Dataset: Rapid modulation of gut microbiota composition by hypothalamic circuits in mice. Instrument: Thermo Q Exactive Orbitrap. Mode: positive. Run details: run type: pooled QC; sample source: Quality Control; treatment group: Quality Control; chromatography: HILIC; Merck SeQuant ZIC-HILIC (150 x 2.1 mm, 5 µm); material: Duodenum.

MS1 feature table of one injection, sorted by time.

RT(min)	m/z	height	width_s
11.54	243.1827	8.4e5	13
11.54	192.0243	6.6e5	16
11.54	182.9851	4.9e5	41
11.54	114.0620	4.0e5	19
11.54	171.0763	3.4e5	13
11.54	485.3585	3.3e5	13
11.54	227.1251	3.1e5	16
11.54	114.0696	2.7e5	16
11.54	152.0706	2.0e5	16
11.54	341.1817	1.6e5	10
11.54	114.0583	1.3e5	48
11.54	136.0757	1.2e5	29
11.54	270.1447	1.2e5	28
11.54	90.0782	1.1e5	23
11.54	106.0525	1.0e5	48
11.54	184.0733	9.1e4	16
11.54	161.1073	8.7e4	87
11.54	183.0844	8.2e4	29
11.54	102.0662	7.9e4	16
11.54	75.0998	7.6e4	13
11.54	125.1074	7.0e4	932
11.54	124.0588	6.8e4	32
11.54	103.0867	6.7e4	16
11.54	124.0759	6.7e4	35
11.54	81.0252	6.6e4	51
11.54	109.0761	6.1e4	13
11.54	610.5395	5.7e4	13
11.54	179.1179	5.4e4	145
11.54	256.1752	5.1e4	13
11.59	269.1130	6.3e5	10
11.59	122.0713	4.8e5	19
11.59	114.0698	3.7e5	135
11.59	114.0626	2.7e5	19
11.59	191.1026	2.2e5	23
11.59	144.0477	2.2e5	16
11.59	440.3366	1.5e5	86
11.59	122.0271	9.3e4	67
11.59	195.0877	8.6e4	164
11.59	175.1106	7.9e4	32
11.59	425.3370	6.4e4	151
11.59	107.0604	5.2e4	183
11.59	166.1227	5.2e4	16
11.59	97.0397	4.5e4	16
11.59	396.3105	4.5e4	29
11.65	214.0062	3.5e5	13
11.70	240.9670	1.3e6	13
11.70	308.9542	1.1e6	13
11.70	376.9417	9.8e5	10
11.70	105.0459	8.3e5	10
11.70	104.9924	8.3e5	13
11.70	91.9800	7.8e5	13
11.70	106.0394	7.5e5	16
11.70	838.8382	7.3e5	10
11.70	444.9292	6.5e5	13
11.70	90.9735	4.5e5	10
11.70	92.9809	3.4e5	13
11.70	105.0134	3.3e5	13
11.70	370.0519	2.9e5	16
11.70	134.0188	2.6e5	13
11.70	90.9725	2.5e5	10
11.70	90.9533	2.4e5	13
11.70	82.0264	2.3e5	13
11.70	146.0188	2.2e5	13
11.70	216.9226	1.2e5	13
11.70	243.9415	1.0e5	16
11.70	300.2893	9.0e4	26
11.70	269.9935	8.1e4	13
11.70	134.1061	7.3e4	80
11.70	183.1129	7.0e4	61
11.70	165.1023	6.9e4	77
11.70	147.1153	6.8e4	29
11.70	174.9379	3.8e4	16
11.75	231.1702	1.2e6	13
11.75	199.9906	1.1e6	13
11.75	105.0464	7.0e5	13
11.75	65.0130	6.2e5	16
11.75	90.9745	4.2e5	19
11.75	105.0707	2.9e5	13
11.75	204.0355	1.8e5	13
11.75	90.9997	1.6e5	16
11.75	135.0028	1.5e5	16
11.75	159.0173	1.3e5	13
11.75	105.0364	1.3e5	16
11.75	217.1045	1.3e5	35
11.75	175.9542	1.2e5	19
11.75	147.0843	1.2e5	29
11.75	132.1131	9.6e4	13
11.75	311.9286	8.1e4	19
11.75	185.1285	7.2e4	55
11.75	242.9250	6.7e4	16
11.75	83.0503	6.1e4	71
11.75	115.0726	6.0e4	35
11.75	503.5009	4.7e4	93
11.81	230.0956	6.8e5	13
11.81	148.9354	7.4e4	16
11.81	409.3139	6.0e4	119
11.86	75.0572	1.9e5	13
11.86	97.0761	1.1e5	74
11.86	135.0916	7.5e4	77
11.86	123.0917	6.5e4	67
11.91	117.0659	7.7e5	19
11.91	77.0427	7.5e5	13
11.91	114.0620	4.8e5	32
11.91	77.0364	1.6e5	35
11.91	76.0215	1.1e5	13
11.91	146.0601	3.8e4	90
11.97	76.0419	2.0e5	16
11.97	173.0785	1.6e5	122
11.97	114.0551	8.5e4	13
11.97	140.0682	6.1e4	71
11.97	84.0664	5.7e4	26
11.97	155.0687	4.2e4	29
11.97	119.0823	3.8e4	16
11.97	150.1278	3.6e4	29
12.02	150.0138	9.8e5	10
12.02	166.0533	3.9e5	13
12.02	191.1026	3.9e5	10
12.02	121.0648	2.5e5	13
12.02	116.0342	1.9e5	13
12.02	87.0553	1.6e5	16
12.02	82.0527	1.0e5	138
12.02	81.9880	1.0e5	190
12.02	97.0635	5.1e4	87
12.02	130.0611	5.0e4	84
12.02	120.0905	4.1e4	35
12.08	88.0393	5.0e5	35
12.08	60.0447	2.8e5	32
12.08	203.1027	2.7e5	10
12.08	150.0768	1.1e5	45
12.08	166.0805	7.9e4	29
12.08	63.0484	7.1e4	13
12.08	131.1203	7.0e4	142
12.08	118.0907	4.8e4	48
12.08	149.0710	4.7e4	90
12.08	123.0969	3.9e4	35
12.08	782.5681	2.8e4	22
12.13	146.0812	1.2e6	32
12.13	139.0553	1.1e6	13
12.13	123.0553	8.6e5	45
12.13	88.0757	6.0e5	32
12.13	178.0087	4.1e5	13
12.13	173.0210	2.5e5	13
12.13	216.9848	2.2e5	13
12.13	183.0192	8.6e4	13
12.13	344.2276	7.3e4	119
12.13	80.0369	6.4e4	119
12.13	190.0475	5.2e4	13
12.13	256.1752	4.9e4	87
12.13	126.0219	4.5e4	29
12.13	147.0917	4.0e4	35
12.13	114.0756	3.7e4	22
12.13	137.1073	3.2e4	22
12.18	568.2908	2.1e5	13
12.18	78.0460	1.0e5	55
12.18	432.2799	5.9e4	116
12.24	221.1132	2.0e5	13
12.24	363.1875	4.9e4	13
12.29	121.0761	2.6e5	13
12.29	190.1074	1.7e5	19
12.29	114.1276	1.2e5	19
12.29	217.1546	1.1e5	19
12.29	130.1226	9.7e4	299
12.29	213.1234	9.0e4	42
12.29	228.1957	8.5e4	93
12.29	222.1488	8.4e4	74
12.29	132.0967	7.9e4	87
12.29	126.1278	6.3e4	58
12.29	204.1230	5.0e4	48
12.29	202.1801	5.0e4	32
12.29	241.1543	4.8e4	32
12.29	118.0818	4.3e4	32
12.29	230.1861	4.3e4	29
12.34	141.1135	1.2e6	22
12.34	114.0624	4.5e5	58
12.34	204.0980	3.8e5	13
12.34	114.0346	1.4e5	26
12.34	249.1077	1.3e5	13
12.34	152.0221	1.1e5	58
12.34	155.0814	9.3e4	177
12.34	140.0706	8.3e4	135
12.34	139.0947	6.4e4	67
12.34	348.3104	5.4e4	116
12.34	407.2650	5.3e4	35
12.34	101.0710	5.2e4	229
12.34	154.0862	4.9e4	90
12.34	170.0811	4.9e4	93
12.34	136.0427	4.8e4	42
12.34	92.1103	4.4e4	39
12.34	154.0975	4.4e4	84
12.34	172.1333	4.4e4	13
12.34	146.0965	4.0e4	48
12.34	373.3138	3.8e4	29
12.34	238.0992	3.6e4	71
12.34	124.0429	2.7e4	35
12.39	121.0648	5.1e5	64
12.39	107.9669	2.8e5	32
12.39	160.0757	2.1e5	22
12.39	173.0921	1.9e5	32
12.39	181.0720	1.2e5	19
12.39	148.9935	1.2e5	29
